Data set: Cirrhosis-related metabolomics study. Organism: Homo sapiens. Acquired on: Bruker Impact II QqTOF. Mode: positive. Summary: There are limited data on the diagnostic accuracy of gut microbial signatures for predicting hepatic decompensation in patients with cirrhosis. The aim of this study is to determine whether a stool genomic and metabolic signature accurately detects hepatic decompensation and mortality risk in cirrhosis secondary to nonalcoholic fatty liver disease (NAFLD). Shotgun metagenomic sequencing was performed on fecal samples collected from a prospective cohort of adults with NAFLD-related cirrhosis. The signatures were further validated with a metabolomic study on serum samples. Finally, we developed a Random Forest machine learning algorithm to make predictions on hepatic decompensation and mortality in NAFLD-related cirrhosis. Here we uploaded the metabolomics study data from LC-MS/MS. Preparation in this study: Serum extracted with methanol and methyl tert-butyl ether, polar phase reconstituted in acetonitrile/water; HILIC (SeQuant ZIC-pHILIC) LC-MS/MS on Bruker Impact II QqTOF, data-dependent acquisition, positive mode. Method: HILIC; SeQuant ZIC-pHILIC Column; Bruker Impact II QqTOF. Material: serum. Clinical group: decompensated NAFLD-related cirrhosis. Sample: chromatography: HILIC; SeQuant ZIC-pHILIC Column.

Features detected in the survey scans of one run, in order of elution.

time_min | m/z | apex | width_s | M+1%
24.52 | 143.059 | 6.3e2 | 8 | -
24.54 | 128.076 | 4.9e2 | 5 | -
24.56 | 81.034 | 9.4e2 | 15 | -
24.57 | 305.974 | 5.7e2 | 15 | -
24.58 | 162.040 | 3.9e2 | 4 | -
24.59 | 177.012 | 6.3e2 | 8 | -
24.61 | 125.075 | 5.4e2 | 5 | -
24.62 | 143.059 | 6.7e2 | 6 | -
24.62 | 116.990 | 5.6e2 | 15 | -
24.65 | 175.033 | 7.2e2 | 13 | -
24.75 | 116.990 | 4.0e2 | 2 | -
24.76 | 163.023 | 7.8e2 | 74 | -
24.77 | 177.012 | 7.9e2 | 7 | -
24.86 | 305.975 | 6.2e2 | 3 | -
24.90 | 81.034 | 7.2e2 | 29 | -
24.93 | 82.030 | 8.1e2 | 27 | -
24.94 | 125.075 | 5.8e2 | 11 | -
24.97 | 177.012 | 5.1e2 | 3 | -
24.99 | 147.117 | 4.2e2 | 3 | -
25.00 | 221.094 | 5.5e2 | 3 | -
25.02 | 203.082 | 5.0e2 | 2 | -
25.04 | 305.973 | 6.6e2 | 6 | -
25.05 | 205.072 | 4.2e2 | 3 | -
25.05 | 235.057 | 4.1e2 | 2 | -
25.09 | 177.013 | 6.3e2 | 12 | -
25.10 | 159.002 | 7.3e2 | 25 | -
25.12 | 116.990 | 5.3e2 | 2 | -
25.13 | 155.979 | 8.1e2 | 61 | -
25.14 | 203.082 | 5.9e2 | 6 | -
25.16 | 329.217 | 7.1e2 | 14 | -
25.21 | 159.056 | 4.8e2 | 3 | -
25.22 | 116.991 | 5.0e2 | 4 | -
25.24 | 221.093 | 6.0e2 | 3 | -
25.26 | 315.239 | 1.3e3 | 16 | -
25.29 | 73.068 | 4.2e2 | 5 | -
25.30 | 203.082 | 6.0e2 | 2 | -
25.33 | 125.076 | 6.8e2 | 3 | -
25.35 | 175.033 | 7.5e2 | 42 | -
25.36 | 203.080 | 7.2e2 | 2 | -
25.39 | 177.013 | 9.1e2 | 8 | -
25.40 | 81.035 | 9.2e2 | 30 | -
25.43 | 221.092 | 6.2e2 | 9 | -
25.43 | 116.990 | 5.2e2 | 2 | -
25.46 | 82.030 | 8.2e2 | 10 | -
25.46 | 305.971 | 4.6e2 | 3 | -
25.47 | 155.979 | 5.2e2 | 5 | -
25.50 | 73.068 | 4.9e2 | 2 | -
25.50 | 173.991 | 5.9e2 | 5 | -
25.52 | 329.218 | 7.4e2 | 8 | -
25.55 | 203.082 | 7.0e2 | 14 | -
25.55 | 201.066 | 4.3e2 | 3 | -
25.58 | 116.989 | 4.7e2 | 4 | -
25.59 | 125.076 | 5.1e2 | 7 | -
25.60 | 159.056 | 8.0e2 | 23 | -
25.61 | 159.002 | 7.1e2 | 38 | -
25.61 | 312.210 | 5.1e2 | 3 | -
25.62 | 329.218 | 6.4e2 | 5 | -
25.62 | 73.068 | 4.5e2 | 3 | -
25.64 | 221.093 | 8.6e2 | 9 | -
25.64 | 203.081 | 4.9e2 | 3 | -
25.64 | 305.973 | 4.2e2 | 2 | -
25.67 | 73.068 | 5.0e2 | 3 | -
25.68 | 163.024 | 7.3e2 | 25 | -
25.71 | 82.030 | 6.8e2 | 13 | -
25.74 | 177.012 | 5.8e2 | 4 | -
25.75 | 217.044 | 8.0e2 | 13 | -
25.75 | 125.076 | 5.4e2 | 2 | -
25.77 | 221.094 | 6.6e2 | 3 | -
25.77 | 161.035 | 5.4e2 | 4 | -
25.79 | 201.067 | 4.2e2 | 3 | -
25.81 | 305.975 | 6.8e2 | 11 | -
25.82 | 237.071 | 4.3e2 | 3 | -
25.82 | 125.076 | 4.5e2 | 3 | -
25.86 | 131.123 | 4.6e2 | 3 | -
25.87 | 177.012 | 4.8e2 | 5 | -
25.88 | 82.030 | 8.6e2 | 5 | -
25.88 | 219.058 | 4.6e2 | 5 | -
25.91 | 141.045 | 6.3e2 | 15 | -
25.91 | 81.034 | 6.0e2 | 7 | -
25.91 | 125.076 | 4.2e2 | 2 | -
25.92 | 201.066 | 7.7e2 | 6 | -
25.94 | 116.990 | 5.1e2 | 7 | -
25.96 | 175.033 | 7.8e2 | 32 | -
25.96 | 177.013 | 5.2e2 | 2 | -
25.99 | 125.076 | 4.7e2 | 3 | -
26.01 | 104.996 | 6.6e2 | 8 | -
26.03 | 159.001 | 6.5e2 | 22 | -
26.03 | 155.979 | 6.4e2 | 7 | -
26.05 | 201.066 | 8.3e2 | 8 | -
26.05 | 82.030 | 6.7e2 | 9 | -
26.05 | 235.056 | 5.2e2 | 7 | -
26.05 | 177.012 | 4.6e2 | 2 | -
26.08 | 123.059 | 4.4e2 | 3 | -
26.08 | 315.237 | 9.6e2 | 2 | -
26.09 | 305.973 | 6.6e2 | 13 | -
26.10 | 125.076 | 5.4e2 | 5 | -
26.15 | 163.023 | 7.6e2 | 36 | -
26.17 | 221.093 | 8.3e2 | 17 | -
26.17 | 141.045 | 5.8e2 | 10 | -
26.19 | 315.239 | 9.9e2 | 28 | -
